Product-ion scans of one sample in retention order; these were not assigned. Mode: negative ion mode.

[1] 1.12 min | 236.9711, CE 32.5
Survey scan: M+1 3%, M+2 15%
59.0123,100
209.9469,6
60.0157,6

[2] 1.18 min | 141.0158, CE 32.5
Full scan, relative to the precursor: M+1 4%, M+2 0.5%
59.0124,100

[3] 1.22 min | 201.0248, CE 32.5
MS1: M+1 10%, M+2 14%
59.0124,100
201.0248,16
157.0346,9

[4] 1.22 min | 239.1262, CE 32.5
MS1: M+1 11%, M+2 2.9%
157.1221,100
223.0280,73
59.0124,65
195.1387,24
154.0630,15
91.0207,7
92.1024,7
141.9768,7
61.9867,6
149.0086,6
195.1233,6
89.9374,5
97.1107,5

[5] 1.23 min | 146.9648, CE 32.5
61.9869,100

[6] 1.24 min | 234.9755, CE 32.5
59.0124,100
207.9526,5

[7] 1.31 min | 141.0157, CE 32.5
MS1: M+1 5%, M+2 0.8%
59.0123,100

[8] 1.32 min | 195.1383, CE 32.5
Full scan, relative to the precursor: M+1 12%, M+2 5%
195.1385,100
176.8943,12
107.1424,6
148.8601,6
108.9397,6
102.9850,5
96.0907,5
100.0465,4

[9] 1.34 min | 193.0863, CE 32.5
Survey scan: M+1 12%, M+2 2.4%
193.0861,100
146.8623,4
163.2133,2
136.0876,2

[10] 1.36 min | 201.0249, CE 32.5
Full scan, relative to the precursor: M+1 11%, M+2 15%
59.0123,100
201.0246,15
157.0345,8

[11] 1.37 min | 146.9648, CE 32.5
61.9869,100

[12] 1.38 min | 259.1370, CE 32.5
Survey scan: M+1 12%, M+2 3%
59.0124,100
199.2697,24
197.1241,22
94.4978,22
64.9546,20
107.4816,20
64.5109,19
105.1763,18

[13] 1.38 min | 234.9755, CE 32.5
59.0123,100
207.9510,6
148.9379,4

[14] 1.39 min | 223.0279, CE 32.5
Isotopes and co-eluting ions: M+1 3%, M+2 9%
223.0278,100
166.0634,13
195.1382,9
74.9894,5
84.0554,3
211.9268,3
113.9912,2

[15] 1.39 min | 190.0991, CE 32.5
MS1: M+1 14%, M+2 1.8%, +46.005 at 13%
190.0990,100
175.0758,23
105.0444,5
84.5242,4
152.3163,4
126.3800,4
138.3941,4
150.7712,4
83.1804,3
78.6742,3

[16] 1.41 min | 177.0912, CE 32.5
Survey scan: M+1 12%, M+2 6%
177.0911,100
92.0979,3
59.0123,2
90.9318,2
149.8535,2
65.0278,2
73.8961,2
59.9456,2

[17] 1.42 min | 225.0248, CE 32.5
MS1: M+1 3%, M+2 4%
225.0249,100
92.1016,4
74.9893,3
166.9823,2
148.1677,2
167.9415,2
51.9205,2
66.9250,2

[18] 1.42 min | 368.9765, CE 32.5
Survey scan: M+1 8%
168.9883,100
118.9911,27
287.8742,25
222.9176,24
93.1186,22

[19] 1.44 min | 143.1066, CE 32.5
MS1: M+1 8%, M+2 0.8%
143.1065,100
85.0028,26
115.9193,4
99.0798,3
125.0595,2
59.0122,2
83.0488,2
61.0165,2
97.0643,2
71.0486,2
125.0343,2
109.8713,1
57.0329,1

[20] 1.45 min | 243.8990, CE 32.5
61.9868,100
197.9055,41
243.8991,13
115.9192,9
53.9869,5

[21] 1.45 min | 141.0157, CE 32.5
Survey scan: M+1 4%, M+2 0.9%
59.0124,100

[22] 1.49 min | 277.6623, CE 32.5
59.0124,100
205.1591,24
233.1907,17

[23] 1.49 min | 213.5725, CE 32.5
116.7330,100
147.0791,93
145.2031,77
53.3646,75
61.2497,65
59.1425,63

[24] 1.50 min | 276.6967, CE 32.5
92.1011,100
222.7723,87
158.0286,87
152.8645,81

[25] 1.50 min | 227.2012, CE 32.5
227.2008,100
183.0044,10
92.1026,7

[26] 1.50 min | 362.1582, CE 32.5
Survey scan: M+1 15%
61.9869,100
362.1579,4

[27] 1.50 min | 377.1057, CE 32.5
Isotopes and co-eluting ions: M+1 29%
231.1750,100
359.0952,71
116.9272,66
115.9193,62
377.1060,31
99.9243,27
100.9320,20
315.1051,16
257.1545,10
229.1596,7
347.0944,6
156.9580,4

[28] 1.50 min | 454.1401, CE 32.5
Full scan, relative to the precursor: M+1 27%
394.1192,100
277.1807,70
59.0125,44
175.9517,43
422.0710,34
161.8928,25
151.9512,19
231.1758,17
205.1592,16
278.1854,11
131.9607,10
350.1317,9
429.9303,9
92.1025,8
188.1084,8
393.1800,7
421.6869,7

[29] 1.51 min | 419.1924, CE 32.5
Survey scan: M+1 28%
419.1938,100
277.1806,75
159.0141,74
359.1715,70
59.0123,66
92.1030,52
92.0972,31
377.1831,27
271.8939,18
68.0442,16

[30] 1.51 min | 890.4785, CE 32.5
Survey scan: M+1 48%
612.2865,100
175.9518,31
277.1815,23
231.1754,16
92.1025,15
394.1197,12
611.2886,12
367.0977,9
317.1180,8
531.9766,7
365.3422,6
64.0603,6

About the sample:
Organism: Homo sapiens
Acquired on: Thermo Q Exactive Orbitrap
Material: cultured CD34+-derived reticulocytes
Extract: MeOH:MeCN:H2O (5:3:2)
Method: lipidomics, negative mode
Project: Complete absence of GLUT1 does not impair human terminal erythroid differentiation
